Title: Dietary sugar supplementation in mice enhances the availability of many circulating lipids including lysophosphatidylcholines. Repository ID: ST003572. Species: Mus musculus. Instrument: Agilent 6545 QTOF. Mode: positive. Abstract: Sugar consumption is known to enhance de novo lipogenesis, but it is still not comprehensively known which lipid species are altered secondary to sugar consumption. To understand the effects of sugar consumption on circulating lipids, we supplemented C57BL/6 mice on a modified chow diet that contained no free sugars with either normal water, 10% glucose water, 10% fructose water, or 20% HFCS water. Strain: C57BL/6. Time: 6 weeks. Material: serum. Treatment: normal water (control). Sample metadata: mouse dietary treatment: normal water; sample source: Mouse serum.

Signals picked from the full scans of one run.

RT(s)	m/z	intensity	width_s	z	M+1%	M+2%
1170	666.7	2.7e3	6	1	61	14
1171	587.6	3.2e3	7	1	34	-
1176	782.6	3.2e3	6	1	61	-
1185	832.7	1.4e4	6	1	48	12
1186	810.7	4.1e3	6	1	49	18
1187	784.7	2.8e3	6	1	55	-
1188	806.7	9.7e3	6	1	44	13
1190	617.5	1.9e3	6	1	50	-
1197	549.5	5.0e4	2	-	-	-
1200	475.4	7.2e4	5	1	26	4
1200	548.5	4.5e5	6	1	38	5
1200	419.4	2.6e4	5	1	25	4
1200	553.5	2.3e4	5	1	33	7
1200	569.4	1.7e4	7	1	34	12
1200	163.1	6.9e3	5	1	15	-
1200	531.5	6.1e3	5	1	38	9
1200	167.1	2.0e3	5	-	-	-
1200	205.1	1.9e3	5	-	-	-
1201	219.2	3.4e3	5	1	17	-
1213	820.7	4.6e3	2	-	-	-
1214	820.7	4.8e3	2	1	51	-
1224	529.5	8.7e3	5	1	35	7
1239	812.7	1.9e3	7	-	-	-
1239	834.7	7.2e3	6	1	50	14
1246	758.2	3.3e3	5	1	68	-
1246	760.2	1.9e3	5	-	-	-
1249	670.6	6.7e3	6	1	43	-
1249	735.7	2.0e3	5	1	53	15
1251	648.6	3.2e3	5	1	47	12
1251	644.6	2.7e3	5	1	39	13
1264	792.6	6.4e3	13	-	-	-
1268	806.6	3.7e3	15	1	54	-
1268	793.6	3.4e3	14	1	32	-
1276	636.6	1.8e3	4	1	44	-
1277	658.6	2.5e3	6	1	53	13
1280	766.7	2.2e3	6	-	-	-
1282	647.5	3.6e4	5	1	42	8
1289	832.2	7.2e3	5	1	74	-
1289	859.3	2.0e3	5	1	74	-
1299	672.6	4.7e3	4	1	49	12
1299	650.6	3.0e3	5	1	49	15
1299	737.8	1.9e3	5	1	58	-
1303	988.7	2.7e3	5	1	68	29
1304	993.7	2.9e3	5	1	65	23
1312	969.7	2.8e3	11	-	-	-
1314	919.7	2.4e3	12	1	65	21
1315	914.7	2.9e3	12	1	59	25
1316	1014.8	4.9e3	5	1	78	28
1316	1019.7	3.8e3	5	1	74	27
1317	964.7	3.4e3	10	1	67	23
1317	970.7	1.9e3	11	1	39	-
1324	906.3	3.0e3	5	-	-	-
1324	711.6	2.9e3	6	-	-	-
1324	907.3	2.8e3	5	-	-	-
1324	908.3	2.7e3	4	1	51	24
1325	961.7	3.8e3	8	1	59	-
1326	1024.8	6.7e3	3	1	84	27
1327	940.7	1.5e5	5	1	60	15
1327	945.7	3.6e4	6	1	58	15
1327	1010.8	2.7e4	5	1	62	20
1327	967.8	3.1e3	6	1	59	-
1328	1040.8	3.6e3	5	1	65	25
1329	1016.8	1.9e3	5	1	98	-
1330	990.8	9.2e3	5	1	68	29
1331	995.7	4.0e3	6	1	71	22
1338	971.7	5.0e4	6	1	57	16
1338	987.7	3.6e3	7	1	66	-
1338	735.6	3.8e3	5	1	51	15
1338	679.6	2.1e3	5	1	45	-
1339	966.8	3.6e5	5	1	74	21
1339	1036.8	5.2e4	5	1	70	20
1339	1050.9	1.5e4	5	1	73	24
1339	812.7	6.9e3	5	1	60	16
1339	993.8	5.6e3	6	1	61	22
1340	916.7	2.1e4	6	1	57	15
1340	986.8	4.1e3	8	-	-	-
1340	882.7	2.6e3	5	1	51	25
1340	1016.8	6.5e3	4	1	63	26
1341	774.7	3.0e3	6	1	62	19
1341	987.8	3.1e3	8	1	33	-
1344	921.7	3.8e3	8	1	62	19
1348	892.7	2.4e3	7	-	-	-
1348	997.7	2.3e4	5	1	66	18
1348	1013.7	2.3e3	6	1	68	-
1348	1020.8	2.0e3	7	1	38	-
1348	1062.9	2.1e4	5	1	72	23
1348	1076.9	6.6e3	5	1	73	27
1349	992.8	2.1e5	5	1	67	18
1351	968.8	1.0e4	5	-	-	-
1351	750.7	8.0e3	6	1	58	16
1351	942.8	2.3e5	6	1	65	17
1351	1012.8	3.5e4	6	1	66	19
1351	1026.9	9.7e3	6	1	69	24
1351	764.7	3.5e3	6	1	65	18
1351	1019.8	2.9e3	8	-	-	-
1353	866.7	2.1e3	10	1	72	-
1353	947.7	2.9e4	7	1	59	16
1353	963.7	2.4e3	7	1	71	-
1356	892.7	1.2e4	13	1	57	-
1356	962.8	3.4e3	12	1	71	-
